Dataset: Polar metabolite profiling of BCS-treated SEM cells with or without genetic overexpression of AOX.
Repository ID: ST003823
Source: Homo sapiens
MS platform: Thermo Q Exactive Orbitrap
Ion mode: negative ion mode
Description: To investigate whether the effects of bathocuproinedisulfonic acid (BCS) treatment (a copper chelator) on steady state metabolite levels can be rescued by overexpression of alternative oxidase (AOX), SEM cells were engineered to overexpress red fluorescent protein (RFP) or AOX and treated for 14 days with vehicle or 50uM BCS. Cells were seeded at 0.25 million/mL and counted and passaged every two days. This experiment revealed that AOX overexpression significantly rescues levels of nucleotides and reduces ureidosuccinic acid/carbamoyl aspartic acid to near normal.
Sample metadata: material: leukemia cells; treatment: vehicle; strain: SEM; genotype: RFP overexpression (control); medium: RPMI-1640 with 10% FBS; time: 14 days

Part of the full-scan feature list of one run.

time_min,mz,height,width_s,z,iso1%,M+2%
7.03,229.987,1.9e5,3,-,-,-
7.03,364.052,1.4e5,16,-,-,-
7.03,72.993,9.9e4,24,-,-,-
7.03,132.982,9.4e4,12,-,-,-
7.03,124.988,9.3e4,20,-,-,-
7.03,206.031,7.5e4,20,-,-,-
7.03,275.980,6.1e4,6,-,-,-
7.03,90.028,6.1e4,9,-,-,-
7.03,203.023,5.9e4,11,-,-,-
7.05,141.017,1.1e5,23,-,-,-
7.05,174.993,1.1e5,18,-,-,-
7.05,509.033,9.7e4,24,-,-,-
7.05,182.989,7.1e4,14,-,-,-
7.05,131.024,5.8e4,24,-,-,-
7.07,347.026,5.7e5,13,1,14,-
7.08,365.036,1.0e6,19,1,13,-
7.08,177.041,6.4e5,78,-,-,-
7.08,201.026,4.1e5,18,-,-,-
7.08,337.041,1.5e5,6,1,18,-
7.08,217.003,7.1e4,11,-,-,-
7.08,225.150,6.3e4,6,-,-,-
7.08,113.061,5.8e4,23,-,-,-
7.10,355.052,4.0e5,7,-,-,-
7.10,394.912,8.3e4,6,-,-,-
7.10,379.015,6.5e4,21,-,-,-
7.10,320.063,8.5e5,4,1,9,-
7.10,189.004,6.7e5,42,-,-,-
7.10,302.052,6.1e5,6,-,-,-
7.10,117.019,5.7e5,27,-,-,-
7.10,323.062,4.7e5,13,1,15,-
7.10,163.025,4.6e5,11,-,-,-
7.10,338.073,1.1e5,3,-,-,-
7.10,319.078,9.3e4,4,-,-,-
7.10,100.004,8.0e4,17,-,-,-
7.10,103.004,7.2e4,26,-,-,-
7.10,227.092,6.1e4,5,-,-,-
7.12,342.983,7.9e4,9,-,-,-
7.13,386.973,5.3e5,9,1,18,-
7.13,555.004,2.6e5,4,1,17,-
7.13,153.067,2.1e5,10,-,-,-
7.13,159.066,1.2e5,77,-,-,-
7.13,153.990,1.1e5,9,-,-,-
7.13,442.969,9.5e4,5,-,-,-
7.13,74.025,9.1e4,7,-,-,-
7.13,287.041,5.8e4,10,-,-,-
7.15,365.029,4.3e5,9,-,-,-
7.15,557.020,3.6e5,7,-,-,-
7.15,381.969,2.0e5,10,-,-,-
7.15,595.975,1.8e5,10,1,36,-
7.15,273.073,7.5e4,12,-,-,-
7.15,121.029,1.3e6,63,1,8,-
7.15,119.035,1.3e6,9,-,-,-
7.15,752.977,1.2e6,7,1,36,27
7.15,120.999,9.9e5,6,-,-,-
7.15,730.992,9.5e5,7,1,35,23
7.15,122.007,3.2e5,9,-,-,-
7.15,189.041,3.2e5,7,-,-,-
7.15,71.014,3.2e5,29,-,-,-
7.15,378.988,2.9e5,9,-,-,-
7.15,782.950,2.8e5,7,1,48,-
7.15,116.035,2.7e5,13,-,-,-
7.15,203.020,2.6e5,10,-,-,-
7.15,171.066,2.4e5,54,-,-,-
7.15,291.008,2.4e5,9,-,-,-
7.15,340.991,2.3e5,6,-,-,-
7.15,774.960,2.2e5,10,1,31,-
7.15,744.989,2.0e5,6,-,-,-
7.15,108.003,1.7e5,6,-,-,-
7.15,333.046,1.7e5,6,-,-,-
7.15,231.051,1.3e5,10,-,-,-
7.15,106.995,9.9e4,6,-,-,-
7.15,118.030,7.5e4,42,-,-,-
7.15,439.045,7.2e4,7,-,-,-
7.15,289.056,6.9e4,6,-,-,-
7.15,291.036,6.5e4,11,-,-,-
7.17,564.008,1.2e5,6,-,-,-
7.17,365.946,1.0e5,9,-,-,-
7.18,593.959,6.6e5,9,1,33,-
7.18,565.005,5.5e5,7,1,27,11
7.18,249.062,3.5e5,8,-,-,-
7.18,294.993,3.3e5,16,-,-,-
7.18,153.992,2.8e5,7,-,-,-
7.18,363.039,2.8e5,6,-,-,-
7.18,760.968,2.8e5,7,-,-,-
7.18,91.249,2.6e5,9,-,-,-
7.18,142.015,2.5e5,12,-,-,-
7.18,426.937,2.3e5,4,-,-,-
7.18,157.026,2.1e5,10,-,-,-
7.18,368.983,2.0e5,10,1,32,-
7.18,207.051,1.9e5,16,-,-,-
7.18,201.113,1.8e5,39,-,-,-
7.18,113.036,1.5e5,12,-,-,-
7.18,275.021,1.5e5,6,-,-,-
7.18,389.016,1.5e5,7,-,-,-
7.18,625.952,1.2e5,4,-,-,-
7.18,229.959,1.2e5,7,-,-,-
7.18,288.975,1.1e5,9,-,-,-
7.18,558.022,1.0e5,9,-,-,-
7.18,280.069,1.0e5,10,-,-,-
7.18,375.038,9.5e4,7,-,-,-
7.18,277.057,8.8e4,4,-,-,-
7.18,116.983,8.7e4,10,-,-,-
7.18,187.061,8.5e4,9,-,-,-
7.18,159.030,7.9e4,10,-,-,-
7.18,351.960,7.7e4,5,-,-,-
7.18,145.087,7.7e4,11,-,-,-
7.18,159.103,6.8e4,15,-,-,-
7.18,247.046,6.6e4,4,-,-,-
7.18,450.949,6.0e4,7,-,-,-
7.18,197.912,6.0e4,9,-,-,-
7.20,292.011,2.9e5,7,1,20,-
7.20,518.962,2.6e5,9,-,-,-
7.20,276.987,1.6e5,4,-,-,-
7.20,423.060,1.3e5,20,-,-,-
7.20,318.051,5.5e4,4,-,-,-
7.20,409.043,8.1e5,18,-,-,-
7.20,390.049,3.6e5,7,-,-,-
7.20,319.048,2.4e5,7,-,-,-
7.20,153.992,2.3e5,10,-,-,-
7.20,373.022,1.8e5,6,-,-,-
7.20,296.476,1.8e5,7,-,-,-
7.20,274.481,1.3e5,9,-,-,-
7.20,241.035,1.3e5,9,-,-,-
7.20,276.999,1.2e5,8,-,-,-
7.20,336.988,1.1e5,6,-,-,-
7.20,127.076,1.1e5,60,-,-,-
7.20,197.046,1.0e5,9,-,-,-
7.20,407.028,9.6e4,4,-,-,-
7.20,293.997,9.4e4,12,-,-,-
7.20,298.003,7.8e4,12,-,-,-
7.20,535.981,7.3e4,7,-,-,-
7.20,493.063,6.8e4,6,-,-,-
7.20,127.997,6.1e4,7,-,-,-
7.22,365.010,7.2e5,4,-,-,-
7.22,364.944,4.9e5,9,-,-,-
7.22,365.053,1.6e5,10,-,-,-
7.22,502.981,1.2e5,8,-,-,-
7.23,116.072,1.3e6,13,-,-,-
7.23,241.020,8.1e5,6,-,-,-
7.23,126.905,7.4e5,10,-,-,-
7.23,150.002,7.3e5,10,-,-,-
7.23,197.031,4.4e5,9,-,-,-
7.23,393.037,4.4e5,8,1,9,-
7.23,334.990,2.1e5,10,-,-,-
7.23,148.994,1.7e5,7,-,-,-
7.23,187.025,1.7e5,10,-,-,-
7.23,533.984,1.6e5,9,-,-,-
7.23,126.020,1.5e5,10,-,-,-
7.23,425.003,1.5e5,9,-,-,-
7.23,165.067,1.3e5,10,-,-,-
7.23,519.966,1.1e5,6,-,-,-
7.23,129.024,1.0e5,9,-,-,-
7.23,219.015,9.1e4,19,-,-,-
7.23,201.077,8.7e4,6,-,-,-
7.23,259.130,8.4e4,6,-,-,-
7.23,152.035,7.8e4,54,-,-,-
7.23,291.160,7.7e4,4,-,-,-
7.23,520.960,6.4e4,7,-,-,-
7.23,213.150,5.8e4,6,-,-,-
7.25,318.933,2.1e5,9,-,-,-
7.25,579.001,1.7e5,7,-,-,-
7.25,270.102,1.7e5,57,-,-,-
7.25,335.059,7.4e4,86,-,-,-
7.25,152.996,7.8e5,10,-,-,-
7.25,123.015,4.4e5,9,-,-,-
7.25,115.004,4.2e5,12,-,-,-
7.25,151.026,2.6e5,7,-,-,-
7.25,275.041,1.5e5,10,-,-,-
7.25,114.020,1.3e5,51,-,-,-
7.25,431.095,1.2e5,8,-,-,-
7.25,215.838,8.7e4,7,-,-,-
7.25,406.032,8.2e4,6,-,-,-
7.25,371.974,7.3e4,14,-,-,-
7.25,155.071,7.1e4,6,-,-,-
7.25,121.082,6.9e4,7,-,-,-
7.27,275.979,9.2e5,3,-,-,-
7.27,273.977,8.1e5,6,-,-,-
7.27,303.975,8.0e5,4,-,-,-
7.27,380.986,7.8e5,21,1,14,10
7.27,261.980,6.5e5,7,-,-,-
7.27,276.987,6.4e5,3,-,-,-
7.27,228.013,5.6e5,3,-,-,-
7.27,426.938,5.1e5,3,-,-,-
7.27,398.959,4.6e5,6,-,-,-
7.27,594.978,3.6e5,7,-,-,-
7.27,416.946,2.6e5,4,-,-,-
7.27,277.994,2.5e5,4,-,-,-
7.27,245.015,2.2e5,3,-,-,-
7.27,406.993,2.1e5,9,1,39,-
7.27,276.016,1.8e5,8,-,-,-
7.27,427.055,1.4e5,10,-,-,-
7.27,334.996,1.1e5,19,-,-,-
7.27,410.047,1.1e5,17,-,-,-
7.27,423.000,6.4e4,4,-,-,-
7.27,349.014,5.8e4,3,-,-,-
7.28,94.980,1.4e6,6,-,-,-
7.28,143.108,9.6e5,16,-,-,-
7.28,245.039,4.2e5,9,1,16,11
7.28,812.923,1.0e5,7,-,-,-
7.28,525.045,9.9e4,9,-,-,-
